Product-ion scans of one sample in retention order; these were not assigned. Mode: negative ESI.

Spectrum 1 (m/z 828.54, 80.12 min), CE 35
mz <- c(502.34, 311.24, 277.28, 503.37, 769.50, 312.27)
intensity <- c(1.000, 0.990, 0.141, 0.089, 0.074, 0.044)

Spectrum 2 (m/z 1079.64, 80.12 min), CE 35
mz <- c(1011.24, 1063.29)
intensity <- c(1.000, 0.510)

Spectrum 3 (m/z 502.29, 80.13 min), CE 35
mz <- c(277.29, 278.25)
intensity <- c(1.000, 0.196)

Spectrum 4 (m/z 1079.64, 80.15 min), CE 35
mz <- c(504.35, 821.51, 588.64)
intensity <- c(1.000, 0.727, 0.293)

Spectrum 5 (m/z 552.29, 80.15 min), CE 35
mz <- c(502.31)
intensity <- c(1.000)

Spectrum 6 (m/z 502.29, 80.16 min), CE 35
mz <- c(277.25, 278.23)
intensity <- c(1.000, 0.334)

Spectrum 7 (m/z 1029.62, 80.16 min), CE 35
mz <- c(770.55, 582.34, 502.41, 703.83, 688.41, 943.50, 769.25, 581.31, 967.49, 680.28, 798.68)
intensity <- c(1.000, 0.432, 0.179, 0.173, 0.150, 0.120, 0.094, 0.083, 0.071, 0.065, 0.053)

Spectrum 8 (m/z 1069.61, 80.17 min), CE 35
mz <- c(1038.35, 1009.70)
intensity <- c(1.000, 0.661)

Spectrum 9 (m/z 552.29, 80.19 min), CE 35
mz <- c(502.38)
intensity <- c(1.000)

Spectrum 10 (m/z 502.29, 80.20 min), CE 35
mz <- c(277.25, 278.20)
intensity <- c(1.000, 0.302)

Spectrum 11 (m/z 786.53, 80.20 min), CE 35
mz <- c(699.53, 419.32, 283.32, 417.32, 437.30)
intensity <- c(1.000, 0.156, 0.072, 0.056, 0.040)

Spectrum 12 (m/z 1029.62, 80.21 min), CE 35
mz <- c(770.47, 452.57, 999.85, 993.72)
intensity <- c(1.000, 0.502, 0.369, 0.195)

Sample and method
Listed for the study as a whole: food metagenome, blank sample
Acquired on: LTQ-FT (Thermo Fisher Scientific)
Run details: organism: food metagenome; food: Bread
Title: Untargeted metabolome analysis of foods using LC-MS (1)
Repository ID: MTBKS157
